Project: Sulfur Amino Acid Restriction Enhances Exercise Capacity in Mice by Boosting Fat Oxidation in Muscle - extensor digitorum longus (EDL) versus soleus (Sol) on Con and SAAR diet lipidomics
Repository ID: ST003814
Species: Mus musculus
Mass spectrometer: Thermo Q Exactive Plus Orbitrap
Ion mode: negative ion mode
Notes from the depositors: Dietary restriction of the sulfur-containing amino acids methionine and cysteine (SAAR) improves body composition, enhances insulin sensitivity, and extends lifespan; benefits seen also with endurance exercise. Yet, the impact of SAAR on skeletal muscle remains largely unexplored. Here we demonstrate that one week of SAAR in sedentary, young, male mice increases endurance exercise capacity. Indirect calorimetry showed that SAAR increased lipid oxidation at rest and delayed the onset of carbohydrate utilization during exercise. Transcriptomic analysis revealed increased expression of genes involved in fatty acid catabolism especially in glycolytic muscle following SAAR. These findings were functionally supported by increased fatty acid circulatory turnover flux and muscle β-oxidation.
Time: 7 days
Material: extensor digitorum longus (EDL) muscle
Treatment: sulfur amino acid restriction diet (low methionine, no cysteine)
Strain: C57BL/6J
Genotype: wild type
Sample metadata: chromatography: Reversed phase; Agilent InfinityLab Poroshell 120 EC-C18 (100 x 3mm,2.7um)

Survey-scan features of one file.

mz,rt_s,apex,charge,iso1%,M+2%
607.567,1048,1.3e5,-,-,-
577.593,1049,1.1e6,1,42,-
639.557,1049,5.5e5,1,44,-
895.680,1049,2.9e5,1,75,47
692.657,1050,6.3e5,1,47,-
757.611,1050,5.0e5,-,-,-
808.612,1050,4.2e5,-,-,-
729.615,1050,2.6e5,-,-,-
960.806,1050,1.9e5,1,73,-
974.822,1050,1.9e5,1,59,-
904.872,1050,1.6e5,-,-,-
783.700,1050,1.5e5,-,-,-
946.792,1050,1.5e5,-,-,-
597.443,1050,1.4e5,-,-,-
831.817,1052,4.6e5,1,68,-
790.612,1052,3.5e5,1,62,-
734.669,1052,2.2e5,-,-,-
735.398,1052,1.9e5,1,68,-
460.330,1052,1.8e5,-,-,-
682.680,1052,1.4e5,-,-,-
894.814,1052,1.3e5,-,-,-
932.904,1052,1.2e5,-,-,-
741.615,1053,1.0e6,-,-,-
811.621,1053,1.6e5,-,-,-
763.634,1055,1.7e5,-,-,-
659.538,1055,1.4e5,-,-,-
787.790,1055,1.3e5,-,-,-
787.657,1056,5.5e5,-,-,-
822.641,1056,4.9e5,1,41,-
871.848,1056,1.8e5,1,73,-
736.988,1056,1.1e5,-,-,-
771.662,1057,9.2e5,1,59,-
921.695,1057,7.5e5,1,70,-
563.577,1057,3.9e5,1,56,-
758.615,1057,2.6e5,-,-,-
780.709,1057,2.2e5,1,41,-
497.167,1057,1.5e5,-,-,-
605.588,1057,1.3e5,-,-,-
257.176,1057,1.2e5,-,-,-
832.480,1059,8.0e5,1,44,13
